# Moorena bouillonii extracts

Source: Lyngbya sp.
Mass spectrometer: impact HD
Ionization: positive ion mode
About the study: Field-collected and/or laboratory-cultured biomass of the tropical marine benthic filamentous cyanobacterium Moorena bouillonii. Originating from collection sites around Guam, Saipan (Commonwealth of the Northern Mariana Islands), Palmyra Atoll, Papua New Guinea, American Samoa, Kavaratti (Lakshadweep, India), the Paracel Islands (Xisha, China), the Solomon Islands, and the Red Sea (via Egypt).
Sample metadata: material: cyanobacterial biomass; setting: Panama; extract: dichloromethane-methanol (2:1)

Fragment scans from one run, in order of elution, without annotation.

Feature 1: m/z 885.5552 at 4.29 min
336.280 <17>, 337.283 <3>,
372.259 <48>, 373.262 <11>,
374.256 <14>, 375.260 <3>,
418.287 <61>, 419.290 <15>,
420.293 <2>, 454.264 <100>,
455.268 <26>, 456.263 <30>,
457.265 <6>

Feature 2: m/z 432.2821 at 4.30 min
102.062 <9>, 130.061 <2>,
144.078 <6>, 156.079 <2>,
162.090 <15>, 336.280 <78>,
337.283 <19>, 358.242 <4>,
364.276 <28>, 365.280 <7>,
372.258 <100>, 373.262 <25>,
374.256 <32>, 375.259 <6>,
400.254 <37>, 401.257 <10>,
402.252 <13>, 432.282 <4>

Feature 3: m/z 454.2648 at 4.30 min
336.280 <74>, 337.283 <18>,
338.286 <2>, 372.258 <100>,
373.262 <26>, 374.256 <33>,
375.259 <5>, 418.286 <8>,
419.289 <2>, 454.264 <4>

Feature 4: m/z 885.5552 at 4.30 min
336.280 <20>, 337.283 <4>,
372.259 <47>, 373.262 <10>,
374.257 <14>, 375.260 <3>,
418.287 <73>, 419.290 <18>,
420.293 <2>, 454.265 <100>,
455.268 <25>, 456.263 <30>,
457.265 <6>

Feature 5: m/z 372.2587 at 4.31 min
70.032 <1>, 98.030 <4>,
102.062 <3>, 113.056 <2>,
143.070 <1>, 144.077 <3>,
156.079 <1>, 336.280 <82>,
337.283 <15>, 338.289 <2>,
372.258 <100>

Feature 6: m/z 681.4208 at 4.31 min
124.060 <6>, 125.065 <1>,
229.131 <2>, 247.152 <5>,
251.112 <2>, 325.265 <2>,
336.281 <2>, 372.261 <4>,
373.265 <1>, 374.258 <1>,
401.208 <2>, 413.173 <6>,
414.177 <1>, 454.265 <4>,
509.307 <11>, 510.310 <3>,
678.484 <2>, 681.422 <100>

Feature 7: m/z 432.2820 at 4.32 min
102.062 <9>, 130.061 <3>,
144.078 <6>, 156.079 <2>,
162.090 <14>, 336.280 <79>,
337.283 <18>, 358.242 <4>,
364.276 <27>, 365.280 <7>,
372.258 <100>, 373.262 <24>,
374.256 <32>, 375.259 <5>,
400.255 <37>, 401.258 <10>,
402.252 <13>, 432.281 <4>

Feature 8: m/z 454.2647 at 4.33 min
336.280 <73>, 337.283 <18>,
338.286 <2>, 372.258 <100>,
373.262 <26>, 374.256 <32>,
375.259 <5>, 418.286 <7>,
419.290 <2>, 454.264 <4>

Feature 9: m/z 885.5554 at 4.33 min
336.280 <21>, 337.284 <5>,
372.259 <49>, 373.262 <11>,
374.256 <14>, 375.259 <3>,
418.287 <77>, 419.290 <19>,
420.293 <3>, 454.265 <100>,
455.268 <25>, 456.263 <29>,
457.265 <6>

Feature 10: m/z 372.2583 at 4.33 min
98.030 <3>, 102.063 <3>,
113.056 <2>, 143.069 <1>,
144.078 <3>, 156.079 <1>,
336.280 <95>, 337.283 <19>,
338.286 <1>, 372.258 <100>

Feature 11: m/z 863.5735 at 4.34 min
144.078 <2>, 162.090 <12>,
336.280 <15>, 337.283 <3>,
364.276 <5>, 372.258 <100>,
373.262 <23>, 374.256 <28>,
375.259 <6>, 396.304 <5>,
400.254 <37>, 401.258 <9>,
402.253 <11>, 403.254 <2>,
432.282 <51>, 433.285 <14>,
434.280 <16>, 435.282 <3>

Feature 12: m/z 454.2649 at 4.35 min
336.280 <100>, 337.283 <24>,
338.286 <2>, 372.258 <70>,
373.262 <18>, 374.256 <23>,
375.259 <4>, 418.287 <10>,
419.290 <2>, 454.264 <3>

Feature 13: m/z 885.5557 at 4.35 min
336.280 <28>, 337.283 <6>,
372.259 <30>, 373.262 <6>,
374.256 <9>, 375.259 <2>,
418.287 <100>, 419.290 <25>,
420.293 <3>, 454.265 <68>,
455.268 <17>, 456.263 <20>,
457.265 <4>

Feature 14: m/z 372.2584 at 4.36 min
98.031 <3>, 102.063 <2>,
113.056 <2>, 143.069 <2>,
144.078 <3>, 336.280 <100>,
337.283 <20>, 338.287 <2>,
372.258 <63>

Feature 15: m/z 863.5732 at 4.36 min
144.078 <2>, 162.090 <14>,
336.280 <20>, 337.283 <4>,
364.277 <8>, 372.258 <100>,
373.262 <26>, 374.257 <30>,
375.259 <6>, 396.305 <7>,
400.254 <36>, 401.258 <9>,
402.253 <12>, 403.256 <2>,
432.282 <53>, 433.286 <14>,
434.280 <14>, 435.282 <3>

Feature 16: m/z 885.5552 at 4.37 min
336.280 <31>, 337.284 <7>,
372.259 <38>, 373.262 <8>,
374.256 <11>, 375.259 <2>,
418.287 <100>, 419.290 <25>,
420.293 <3>, 454.265 <74>,
455.268 <19>, 456.263 <22>,
457.266 <4>

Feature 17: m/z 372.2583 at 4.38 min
98.030 <3>, 102.062 <3>,
143.070 <2>, 144.078 <3>,
336.280 <100>, 337.284 <24>,
338.286 <3>, 372.259 <86>

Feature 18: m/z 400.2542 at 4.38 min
81.038 <2>, 83.054 <2>,
97.071 <1>, 98.032 <2>,
102.062 <2>, 128.047 <2>,
130.060 <2>, 156.081 <1>,
171.068 <2>, 172.074 <2>,
252.182 <2>, 304.252 <1>,
336.276 <2>, 340.230 <2>,
364.277 <92>, 365.280 <23>,
366.286 <4>, 400.254 <100>

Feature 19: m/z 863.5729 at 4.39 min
144.077 <1>, 162.091 <13>,
336.279 <12>, 337.283 <2>,
364.277 <5>, 372.258 <100>,
373.262 <21>, 374.256 <29>,
375.260 <5>, 396.303 <5>,
400.255 <37>, 401.257 <9>,
402.253 <10>, 403.255 <2>,
432.282 <50>, 433.285 <13>,
434.280 <15>, 435.283 <3>

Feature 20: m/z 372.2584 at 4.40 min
98.030 <4>, 102.063 <4>,
113.056 <2>, 143.069 <3>,
144.078 <3>, 156.080 <1>,
336.280 <100>, 337.284 <21>,
338.289 <2>, 372.258 <90>

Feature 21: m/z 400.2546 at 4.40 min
70.030 <1>, 128.045 <2>,
130.064 <1>, 171.068 <1>,
172.074 <2>, 184.074 <1>,
252.181 <2>, 304.250 <2>,
337.282 <2>, 340.232 <2>,
358.238 <2>, 364.276 <100>,
365.279 <23>, 366.285 <3>,
400.255 <86>

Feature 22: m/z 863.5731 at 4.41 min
162.091 <13>, 336.280 <17>,
337.283 <3>, 364.277 <8>,
372.258 <100>, 373.262 <24>,
374.256 <31>, 375.259 <6>,
396.304 <6>, 397.307 <2>,
400.254 <41>, 401.257 <9>,
402.252 <11>, 403.257 <2>,
432.282 <58>, 433.286 <15>,
434.280 <16>, 435.282 <3>

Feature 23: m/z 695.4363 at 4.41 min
185.023 <1>, 223.113 <1>,
243.071 <1>, 257.160 <2>,
311.246 <2>, 336.279 <1>,
372.256 <2>, 374.252 <1>,
418.289 <1>, 441.204 <12>,
442.209 <3>, 443.208 <1>,
454.262 <1>, 495.291 <10>,
496.292 <3>, 533.385 <1>,
695.436 <100>

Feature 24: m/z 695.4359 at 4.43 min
84.996 <1>, 223.113 <1>,
237.206 <1>, 243.068 <1>,
257.161 <1>, 311.247 <2>,
312.254 <1>, 336.283 <2>,
372.257 <2>, 418.285 <2>,
441.203 <16>, 442.207 <5>,
443.211 <1>, 454.261 <1>,
473.310 <1>, 495.290 <10>,
496.291 <3>, 695.436 <100>

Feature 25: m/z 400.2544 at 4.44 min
123.052 <3>, 133.942 <3>,
304.250 <4>, 305.253 <3>,
364.275 <100>, 365.280 <15>,
400.258 <26>

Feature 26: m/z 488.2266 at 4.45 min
334.264 <2>, 370.243 <75>,
371.246 <17>, 372.241 <21>,
373.244 <4>, 406.221 <100>,
407.224 <26>, 408.218 <65>,
409.221 <12>, 410.216 <6>,
452.249 <7>, 453.252 <2>,
454.247 <2>, 488.226 <5>

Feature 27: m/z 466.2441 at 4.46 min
102.062 <8>, 144.078 <6>,
162.090 <19>, 370.242 <70>,
371.246 <17>, 372.241 <19>,
398.239 <22>, 399.241 <6>,
400.237 <6>, 406.221 <100>,
407.223 <27>, 408.218 <65>,
409.221 <11>, 410.216 <5>,
434.217 <40>, 435.219 <11>,
436.214 <27>, 466.244 <5>

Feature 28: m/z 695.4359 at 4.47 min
127.012 <1>, 183.122 <1>,
223.115 <1>, 237.201 <1>,
243.070 <1>, 257.159 <1>,
311.248 <2>, 312.249 <1>,
406.227 <1>, 408.216 <1>,
409.217 <1>, 441.204 <15>,
442.210 <3>, 443.207 <1>,
473.309 <1>, 495.289 <10>,
496.295 <3>, 695.436 <100>

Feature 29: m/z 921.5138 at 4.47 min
336.280 <25>, 337.283 <5>,
370.243 <5>, 372.258 <18>,
373.260 <5>, 374.254 <6>,
406.220 <20>, 408.218 <12>,
418.287 <100>, 419.290 <24>,
452.247 <10>, 454.265 <52>,
455.269 <12>, 456.264 <17>,
457.274 <5>, 488.227 <39>,
489.230 <10>, 490.225 <24>

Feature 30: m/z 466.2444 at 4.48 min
102.062 <10>, 144.078 <7>,
162.090 <19>, 370.242 <76>,
371.246 <19>, 372.241 <22>,
398.239 <25>, 399.242 <6>,
400.237 <7>, 406.221 <100>,
407.224 <24>, 408.218 <65>,
409.221 <10>, 410.216 <5>,
434.217 <38>, 435.220 <10>,
436.214 <27>, 466.244 <6>

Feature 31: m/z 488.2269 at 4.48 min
334.263 <2>, 370.243 <69>,
371.246 <17>, 372.240 <19>,
373.243 <4>, 406.221 <100>,
407.224 <25>, 408.218 <63>,
409.222 <11>, 410.216 <6>,
452.249 <8>, 453.252 <2>,
454.247 <2>, 488.226 <6>

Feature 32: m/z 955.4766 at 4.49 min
370.242 <8>, 371.246 <2>,
372.241 <2>, 406.221 <40>,
407.224 <9>, 408.219 <24>,
409.221 <5>, 410.217 <3>,
452.249 <18>, 453.252 <4>,
454.247 <5>, 455.249 <1>,
488.226 <100>, 489.230 <25>,
490.224 <61>, 491.227 <14>,
492.222 <9>, 493.224 <2>

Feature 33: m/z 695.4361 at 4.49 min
127.012 <1>, 185.021 <1>,
203.034 <1>, 223.113 <1>,
243.067 <1>, 257.161 <2>,
311.249 <2>, 370.249 <1>,
406.218 <1>, 441.204 <14>,
442.204 <3>, 443.211 <1>,
490.224 <1>, 495.288 <11>,
496.293 <4>, 497.296 <1>,
533.375 <1>, 695.436 <100>

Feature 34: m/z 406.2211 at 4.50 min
98.030 <3>, 102.062 <4>,
113.055 <2>, 143.070 <2>,
144.077 <3>, 171.116 <1>,
370.243 <100>, 371.246 <21>,
372.239 <23>, 373.244 <5>,
406.220 <96>

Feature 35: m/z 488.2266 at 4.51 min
334.264 <2>, 370.243 <70>,
371.246 <17>, 372.240 <20>,
373.244 <4>, 406.221 <100>,
407.224 <25>, 408.218 <63>,
409.222 <11>, 410.217 <5>,
452.249 <7>, 453.253 <2>,
454.247 <2>, 488.226 <5>

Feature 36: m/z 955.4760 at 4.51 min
370.243 <9>, 371.247 <2>,
372.240 <3>, 406.221 <43>,
407.224 <10>, 408.219 <26>,
409.222 <6>, 410.216 <4>,
452.249 <19>, 453.252 <5>,
454.247 <6>, 455.250 <1>,
488.227 <100>, 489.230 <25>,
490.224 <61>, 491.228 <14>,
492.223 <8>, 493.225 <2>

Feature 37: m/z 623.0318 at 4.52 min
289.931 <5>, 331.944 <9>,
351.952 <6>, 353.947 <5>,
393.964 <17>, 413.971 <12>,
415.967 <11>, 455.983 <16>,
457.979 <5>, 475.990 <17>,
477.985 <29>, 478.985 <4>,
540.004 <83>, 541.006 <9>,
558.016 <26>, 559.018 <4>,
623.032 <100>

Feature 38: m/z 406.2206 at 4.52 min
98.030 <3>, 102.062 <3>,
113.056 <1>, 143.069 <1>,
144.077 <2>, 334.266 <2>,
370.242 <100>, 371.245 <19>,
372.241 <20>, 373.244 <3>,
406.221 <89>

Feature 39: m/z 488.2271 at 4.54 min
334.264 <2>, 370.243 <72>,
371.246 <17>, 372.241 <20>,
373.243 <3>, 406.221 <100>,
407.224 <26>, 408.218 <62>,
409.222 <11>, 410.217 <5>,
452.249 <7>, 453.253 <2>,
454.246 <2>, 488.227 <5>

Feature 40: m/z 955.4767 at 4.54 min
370.243 <8>, 371.246 <2>,
372.241 <3>, 406.221 <43>,
407.225 <10>, 408.218 <26>,
409.222 <5>, 410.217 <4>,
452.249 <19>, 453.253 <5>,
454.247 <6>, 455.250 <1>,
488.227 <100>, 489.230 <25>,
490.225 <60>, 491.227 <14>,
492.223 <9>, 493.225 <2>

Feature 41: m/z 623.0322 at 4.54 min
289.930 <7>, 290.915 <4>,
331.944 <10>, 351.951 <6>,
353.948 <4>, 373.956 <4>,
393.964 <20>, 413.970 <11>,
415.966 <11>, 455.983 <17>,
457.978 <5>, 475.990 <18>,
477.986 <33>, 478.984 <4>,
540.004 <83>, 541.007 <9>,
558.015 <27>, 623.032 <100>

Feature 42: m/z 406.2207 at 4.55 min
98.031 <2>, 102.063 <3>,
143.070 <1>, 144.076 <1>,
149.000 <1>, 334.265 <1>,
370.242 <100>, 371.247 <21>,
372.241 <30>, 373.245 <2>,
406.221 <92>

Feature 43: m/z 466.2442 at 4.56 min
102.062 <10>, 144.078 <7>,
162.090 <18>, 370.243 <79>,
371.246 <19>, 372.240 <23>,
398.238 <26>, 399.242 <6>,
400.237 <7>, 406.221 <100>,
407.224 <26>, 408.218 <65>,
409.221 <10>, 410.216 <5>,
434.216 <39>, 435.220 <10>,
436.214 <27>, 466.244 <5>

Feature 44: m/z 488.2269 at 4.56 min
334.264 <2>, 370.243 <72>,
371.246 <17>, 372.240 <21>,
373.244 <3>, 406.221 <100>,
407.224 <26>, 408.218 <62>,
409.221 <11>, 410.216 <5>,
452.249 <8>, 453.252 <2>,
454.247 <2>, 488.226 <5>

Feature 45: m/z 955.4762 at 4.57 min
370.243 <9>, 371.246 <2>,
372.240 <3>, 406.221 <43>,
407.224 <10>, 408.218 <26>,
409.221 <6>, 410.217 <4>,
452.249 <19>, 453.253 <5>,
454.247 <6>, 455.251 <1>,
488.227 <100>, 489.230 <26>,
490.224 <60>, 491.227 <14>,
492.222 <9>, 493.225 <2>

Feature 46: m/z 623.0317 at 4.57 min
289.930 <4>, 331.944 <9>,
351.951 <6>, 393.964 <16>,
413.971 <9>, 415.965 <10>,
455.982 <12>, 457.979 <5>,
475.990 <16>, 477.985 <29>,
540.003 <80>, 541.007 <8>,
558.014 <23>, 623.031 <100>

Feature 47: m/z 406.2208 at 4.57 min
98.031 <3>, 102.062 <3>,
113.056 <1>, 143.072 <1>,
144.078 <2>, 149.000 <2>,
156.077 <1>, 334.266 <3>,
370.242 <94>, 371.246 <29>,
372.240 <27>, 373.242 <3>,
406.221 <100>

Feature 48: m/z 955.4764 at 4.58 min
370.243 <10>, 371.247 <3>,
372.240 <3>, 406.221 <50>,
407.224 <11>, 408.219 <29>,
409.222 <6>, 410.217 <5>,
452.249 <21>, 453.253 <5>,
454.247 <7>, 455.250 <2>,
488.227 <100>, 489.230 <25>,
490.224 <61>, 491.228 <15>,
492.223 <9>, 493.226 <2>

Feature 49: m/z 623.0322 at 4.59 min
269.923 <4>, 289.931 <5>,
331.944 <10>, 333.940 <4>,
351.951 <6>, 353.944 <4>,
393.964 <18>, 413.970 <12>,
415.966 <13>, 455.982 <17>,
457.979 <4>, 475.989 <20>,
477.985 <32>, 540.004 <88>,
541.008 <9>, 558.014 <29>,
559.019 <4>, 623.032 <100>

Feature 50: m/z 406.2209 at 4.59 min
98.028 <2>, 102.061 <5>,
113.058 <2>, 138.067 <1>,
143.069 <2>, 144.078 <3>,
252.182 <1>, 334.262 <2>,
370.242 <100>, 371.247 <17>,
372.240 <28>, 373.239 <3>,
406.221 <85>

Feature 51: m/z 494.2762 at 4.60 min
162.090 <18>, 362.297 <51>,
363.301 <12>, 371.246 <25>,
372.241 <57>, 373.243 <35>,
390.292 <23>, 398.275 <96>,
399.278 <22>, 400.272 <28>,
408.218 <12>, 409.221 <80>,
410.216 <100>, 411.219 <19>,
426.271 <36>, 427.276 <11>,
434.252 <22>, 436.251 <15>

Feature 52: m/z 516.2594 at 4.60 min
362.297 <70>, 363.301 <17>,
364.307 <1>, 398.275 <100>,
399.278 <26>, 400.273 <28>,
401.276 <5>, 408.217 <2>,
434.254 <3>, 436.248 <2>,
444.303 <28>, 445.307 <8>,
480.281 <24>, 481.285 <6>,
482.279 <7>

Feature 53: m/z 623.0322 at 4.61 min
269.923 <5>, 287.936 <4>,
289.930 <7>, 331.944 <10>,
333.939 <4>, 351.951 <9>,
373.956 <4>, 393.964 <25>,
413.971 <14>, 415.966 <15>,
455.983 <20>, 457.978 <6>,
475.989 <22>, 477.985 <38>,
540.004 <97>, 541.006 <10>,
558.015 <32>, 623.032 <100>

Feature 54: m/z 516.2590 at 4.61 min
143.070 <1>, 362.297 <35>,
363.300 <8>, 398.275 <100>,
399.279 <25>, 400.273 <28>,
401.277 <5>, 434.252 <2>,
436.251 <1>, 444.304 <14>,
445.307 <3>, 480.280 <24>,
481.285 <6>, 482.278 <7>

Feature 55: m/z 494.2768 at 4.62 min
162.090 <13>, 362.297 <24>,
390.294 <8>, 398.275 <100>,
399.279 <25>, 400.273 <31>,
401.276 <5>, 409.220 <8>,
410.216 <7>, 426.271 <38>,
427.276 <10>, 428.268 <10>,
434.253 <20>, 435.256 <6>,
436.251 <14>, 462.248 <7>,
464.247 <5>, 494.276 <5>

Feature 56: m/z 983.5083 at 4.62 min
398.276 <26>, 399.278 <8>,
400.275 <8>, 406.220 <10>,
408.218 <10>, 434.256 <6>,
444.304 <13>, 452.246 <7>,
480.281 <100>, 481.285 <25>,
482.279 <29>, 483.283 <7>,
488.228 <29>, 489.232 <6>,
490.223 <13>, 516.259 <35>,
517.259 <13>, 518.258 <21>

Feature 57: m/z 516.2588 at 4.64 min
143.070 <1>, 362.297 <22>,
363.300 <5>, 398.275 <100>,
399.278 <24>, 400.273 <29>,
401.276 <4>, 434.252 <2>,
436.250 <1>, 444.302 <7>,
445.306 <2>, 480.280 <21>,
481.283 <5>, 482.279 <6>

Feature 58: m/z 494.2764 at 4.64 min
102.062 <5>, 162.090 <13>,
362.297 <16>, 363.300 <4>,
390.293 <6>, 398.275 <100>,
399.279 <25>, 400.273 <26>,
401.275 <5>, 426.271 <40>,
427.275 <9>, 428.269 <11>,
434.252 <19>, 435.256 <5>,
436.250 <13>, 462.249 <7>,
464.246 <5>, 494.277 <4>

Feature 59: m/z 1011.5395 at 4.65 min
362.297 <2>, 398.276 <21>,
399.279 <5>, 400.273 <5>,
401.277 <1>, 434.254 <3>,
436.255 <2>, 444.304 <10>,
445.309 <2>, 480.281 <100>,
481.286 <26>, 482.279 <29>,
483.283 <8>, 516.259 <40>,
517.262 <11>, 518.256 <26>,
519.260 <7>, 520.253 <4>

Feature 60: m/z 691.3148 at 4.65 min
257.162 <2>, 259.138 <3>,
362.293 <2>, 398.275 <9>,
400.271 <7>, 444.311 <4>,
480.285 <14>, 481.279 <4>,
482.285 <3>, 516.260 <3>,
691.314 <100>
